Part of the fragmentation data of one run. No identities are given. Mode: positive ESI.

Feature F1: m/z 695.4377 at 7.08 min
# BIG PEAKS, above 33% of base peak
285.229 299.246 311.283 521.454
# MID-SIZE PEAKS, 8-33%
269.066 287.077 300.249 312.288 315.080 333.086 343.145 371.142 389.150 509.453 522.463 551.525
# SMALL PEAKS, below 8%
111.088 121.074 135.091 241.066 243.216 270.066 286.229 297.066 305.092 309.268 313.265 313.286 334.087 351.100 361.083 390.153 445.216 523.465 550.515 552.528

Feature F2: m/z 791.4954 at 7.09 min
# BIG PEAKS, above 33% of base peak
791.495
# SMALL PEAKS, below 8%
661.358 735.430 736.435

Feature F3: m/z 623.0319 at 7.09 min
# BIG PEAKS, above 33% of base peak
477.984 540.004 623.031
# MID-SIZE PEAKS, 8-33%
331.943 351.951 393.963 413.969 415.965 455.982 475.989 541.005 558.014
# SMALL PEAKS, below 8%
289.929 291.926 333.939 353.948 457.978 621.430

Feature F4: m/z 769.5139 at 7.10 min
# BIG PEAKS, above 33% of base peak
194.984 269.067 287.078 315.077 333.086 343.145 351.097 371.140 379.093 389.152 417.220 445.217 519.292
# MID-SIZE PEAKS, 8-33%
181.029 241.070 259.082 270.071 271.083 289.095 305.090 315.149 316.077 317.089 334.091 361.082 361.156 380.095 389.225 390.153 407.160 418.223 435.159 446.218 463.229 491.295 520.297

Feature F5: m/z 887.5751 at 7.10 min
# BIG PEAKS, above 33% of base peak
887.575
# MID-SIZE PEAKS, 8-33%
645.347
# SMALL PEAKS, below 8%
299.247 300.250 646.349 647.348

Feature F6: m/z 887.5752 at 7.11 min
# BIG PEAKS, above 33% of base peak
887.575
# MID-SIZE PEAKS, 8-33%
645.346
# SMALL PEAKS, below 8%
299.246 300.251 524.469 646.350 647.353

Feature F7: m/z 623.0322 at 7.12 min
# BIG PEAKS, above 33% of base peak
477.986 540.004 558.016 623.032
# MID-SIZE PEAKS, 8-33%
331.945 393.963 413.971 415.965 455.982 475.990 541.008
# SMALL PEAKS, below 8%
287.934 289.930 290.914 351.950 353.946 395.961 457.979 621.432

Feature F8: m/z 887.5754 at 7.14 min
# BIG PEAKS, above 33% of base peak
887.576
# MID-SIZE PEAKS, 8-33%
645.347
# SMALL PEAKS, below 8%
299.245 300.249 365.095 419.211 524.474 646.348 647.357

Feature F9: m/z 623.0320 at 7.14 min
# BIG PEAKS, above 33% of base peak
477.985 540.003 558.014 623.032
# MID-SIZE PEAKS, 8-33%
331.943 393.964 413.971 415.966 455.983 475.990 541.005 621.432
# SMALL PEAKS, below 8%
125.964 289.932 290.914 351.951 353.946 373.957 457.979

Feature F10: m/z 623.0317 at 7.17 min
# BIG PEAKS, above 33% of base peak
477.985 540.004 623.032
# MID-SIZE PEAKS, 8-33%
331.943 351.950 393.964 413.971 415.966 455.983 475.990 541.006 558.014 621.434
# SMALL PEAKS, below 8%
287.936 289.930 291.927 333.938 353.949 373.956 457.979 478.981 559.018

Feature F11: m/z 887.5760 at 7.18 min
# BIG PEAKS, above 33% of base peak
887.576
# MID-SIZE PEAKS, 8-33%
645.349
# SMALL PEAKS, below 8%
299.248 300.249 524.474 646.348 647.351

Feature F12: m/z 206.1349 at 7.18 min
# BIG PEAKS, above 33% of base peak
105.040
# MID-SIZE PEAKS, 8-33%
103.024 124.062
# SMALL PEAKS, below 8%
79.021 106.045 148.063 150.040 204.050

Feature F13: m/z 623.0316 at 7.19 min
# BIG PEAKS, above 33% of base peak
477.984 540.004 623.031
# MID-SIZE PEAKS, 8-33%
331.943 351.951 393.963 413.971 415.966 455.982 475.989 541.004 558.014
# SMALL PEAKS, below 8%
269.922 287.934 289.931 291.927 329.948 333.939 353.947 373.958 395.958 457.979 478.986 621.433

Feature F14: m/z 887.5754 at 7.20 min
# BIG PEAKS, above 33% of base peak
887.575
# MID-SIZE PEAKS, 8-33%
645.347
# SMALL PEAKS, below 8%
299.245 300.248 524.467 646.347 647.348

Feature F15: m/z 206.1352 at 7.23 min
# BIG PEAKS, above 33% of base peak
105.040
# MID-SIZE PEAKS, 8-33%
103.025 106.043 124.059
# SMALL PEAKS, below 8%
83.027 148.063 150.042 165.092

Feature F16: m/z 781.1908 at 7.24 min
# BIG PEAKS, above 33% of base peak
781.191
# MID-SIZE PEAKS, 8-33%
299.051 355.058 356.061 357.059
# SMALL PEAKS, below 8%
73.012 122.069 167.033 194.984 223.047 224.045 225.037 281.033 282.038 284.996 286.994 298.075 300.051 301.049 358.061 359.019 360.022 361.012 362.015 371.092 372.096 373.093 429.080 430.082 431.082 432.083 447.118 551.327 607.389 725.440 777.554

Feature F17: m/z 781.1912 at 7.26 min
# BIG PEAKS, above 33% of base peak
781.190
# MID-SIZE PEAKS, 8-33%
299.050 355.060 356.062 357.060
# SMALL PEAKS, below 8%
73.013 149.022 167.034 184.867 194.984 223.045 224.046 225.025 225.044 281.036 283.037 284.997 285.997 286.996 300.049 301.045 302.044 343.005 358.056 359.022 360.019 361.017 362.018 371.093 372.099 373.088 415.039 417.027 430.081 431.083 551.329

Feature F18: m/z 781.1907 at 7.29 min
# BIG PEAKS, above 33% of base peak
781.191
# MID-SIZE PEAKS, 8-33%
223.048 299.050 355.062 356.061 357.059
# SMALL PEAKS, below 8%
122.068 124.061 149.025 167.033 198.956 224.044 225.026 281.034 282.035 283.039 284.997 286.000 286.994 300.050 301.043 303.014 358.055 359.017 360.020 361.018 371.093 372.091 373.093 429.088 430.090 431.083 551.327 607.384 725.448 778.565

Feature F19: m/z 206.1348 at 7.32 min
# BIG PEAKS, above 33% of base peak
105.041
# MID-SIZE PEAKS, 8-33%
79.021 103.026 124.060
# SMALL PEAKS, below 8%
95.019 106.045 147.057 148.064 150.041 204.048

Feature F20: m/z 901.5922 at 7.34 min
# BIG PEAKS, above 33% of base peak
901.590
# SMALL PEAKS, below 8%
190.880 295.085 313.268 323.079 359.106 361.120 369.086 387.097 405.116 406.128 415.173 433.105 443.165 444.171 461.169 471.239 499.232 508.188 538.488 539.491 563.242 573.307 574.305 645.348 646.345 647.350 659.369 660.368

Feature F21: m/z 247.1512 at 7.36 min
# BIG PEAKS, above 33% of base peak
124.060
# MID-SIZE PEAKS, 8-33%
107.031 120.054 148.062 165.091
# SMALL PEAKS, below 8%
80.915 83.028 125.062 149.064 154.052

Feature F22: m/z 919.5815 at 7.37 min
# BIG PEAKS, above 33% of base peak
919.581
# SMALL PEAKS, below 8%
751.453 863.521 864.517 865.525

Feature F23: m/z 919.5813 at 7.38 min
# BIG PEAKS, above 33% of base peak
919.581
# SMALL PEAKS, below 8%
686.437 751.450 863.519 864.522

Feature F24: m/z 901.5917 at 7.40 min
# BIG PEAKS, above 33% of base peak
901.591
# SMALL PEAKS, below 8%
275.119 299.243 313.267 324.079 341.091 359.104 387.100 397.153 398.159 405.107 406.125 415.169 416.175 423.133 425.149 426.152 433.112 443.163 444.170 451.128 471.248 472.234 482.209 499.230 500.232 518.245 538.496 545.302 573.303 574.300 631.333 645.355 646.349 659.365 737.439

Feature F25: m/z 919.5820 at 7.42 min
# BIG PEAKS, above 33% of base peak
919.582
# SMALL PEAKS, below 8%
685.435 751.453 752.449 863.516 864.536 916.187

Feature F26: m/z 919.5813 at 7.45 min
# BIG PEAKS, above 33% of base peak
919.579
# SMALL PEAKS, below 8%
123.012 198.953 369.782 751.453 863.509 864.522 915.608 916.608 917.609

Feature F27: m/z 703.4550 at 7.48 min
# BIG PEAKS, above 33% of base peak
194.983
# MID-SIZE PEAKS, 8-33%
509.456 703.454
# SMALL PEAKS, below 8%
176.968 195.986 196.986 225.206 299.244 475.238 495.263 510.460 531.433 535.473 537.481 607.393 700.004 701.439

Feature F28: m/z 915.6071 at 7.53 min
# BIG PEAKS, above 33% of base peak
915.606
# SMALL PEAKS, below 8%
127.010 327.276 552.505 645.346 646.349 647.359 673.383 674.384 751.444 752.458 855.203 913.215

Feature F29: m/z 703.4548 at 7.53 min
# BIG PEAKS, above 33% of base peak
194.984 703.456
# MID-SIZE PEAKS, 8-33%
509.454
# SMALL PEAKS, below 8%
95.059 97.068 109.072 111.089 123.090 176.973 195.986 299.246 300.056 355.058 510.455 531.439 535.471 536.484 549.449 700.297 701.383 701.522

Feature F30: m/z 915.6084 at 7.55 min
# BIG PEAKS, above 33% of base peak
915.606
# SMALL PEAKS, below 8%
299.249 328.280 347.086 645.347 646.348 647.352 673.374 674.378 751.447 856.218

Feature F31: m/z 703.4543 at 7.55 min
# BIG PEAKS, above 33% of base peak
194.984 703.457
# MID-SIZE PEAKS, 8-33%
509.453
# SMALL PEAKS, below 8%
109.071 111.087 137.106 176.969 195.984 211.189 299.246 357.062 510.452 531.439 535.470 699.997 701.389 701.443

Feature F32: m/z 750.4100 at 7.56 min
# BIG PEAKS, above 33% of base peak
709.382 710.386 711.383
# MID-SIZE PEAKS, 8-33%
712.384
# SMALL PEAKS, below 8%
198.956 577.522 693.343 695.355 713.381 747.506 748.506

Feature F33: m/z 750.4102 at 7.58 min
# BIG PEAKS, above 33% of base peak
709.383 710.387 711.383
# MID-SIZE PEAKS, 8-33%
712.384
# SMALL PEAKS, below 8%
198.955 693.352 713.382 747.505 748.509

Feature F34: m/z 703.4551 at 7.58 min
# BIG PEAKS, above 33% of base peak
194.982 703.456
# MID-SIZE PEAKS, 8-33%
509.453 510.453 535.469
# SMALL PEAKS, below 8%
176.972 195.987 299.244 355.062 511.462 531.438 700.431 701.546

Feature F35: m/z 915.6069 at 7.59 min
# BIG PEAKS, above 33% of base peak
915.608
# SMALL PEAKS, below 8%
127.012 198.958 283.248 645.347 646.342 673.381 674.383 743.545 855.212 856.210 857.218

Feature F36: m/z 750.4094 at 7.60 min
# BIG PEAKS, above 33% of base peak
709.382 710.385 711.382
# MID-SIZE PEAKS, 8-33%
712.387
# SMALL PEAKS, below 8%
198.956 693.347 713.383

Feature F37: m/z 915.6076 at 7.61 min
# BIG PEAKS, above 33% of base peak
915.607
# SMALL PEAKS, below 8%
198.952 300.241 347.100 645.347 646.356 673.386 674.400 751.461 855.215 856.209 857.216

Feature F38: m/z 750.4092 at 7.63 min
# BIG PEAKS, above 33% of base peak
709.383 710.385 711.381
# MID-SIZE PEAKS, 8-33%
712.387
# SMALL PEAKS, below 8%
198.956 713.394

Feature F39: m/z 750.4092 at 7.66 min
# BIG PEAKS, above 33% of base peak
709.382 710.385 711.382
# MID-SIZE PEAKS, 8-33%
712.385
# SMALL PEAKS, below 8%
198.955 693.353 713.386

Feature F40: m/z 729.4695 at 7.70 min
# BIG PEAKS, above 33% of base peak
194.983
# MID-SIZE PEAKS, 8-33%
198.953 535.469 648.556 685.439 686.443 726.443 727.457 727.509 729.470
# SMALL PEAKS, below 8%
184.051 195.119 195.990 197.060 299.246 300.249 311.245 431.215 437.194 475.232 484.208 536.467 557.454 649.554 650.572 726.522

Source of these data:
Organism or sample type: Staphylococcus sp.
MS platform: impact HD
Medium: TSB
Extract: SPE HLB, 100% MeOH elution
Material: culture extract of skin isolate
Setting: human skin isolate
Project: Human Skin Microbiome Isolates
MassIVE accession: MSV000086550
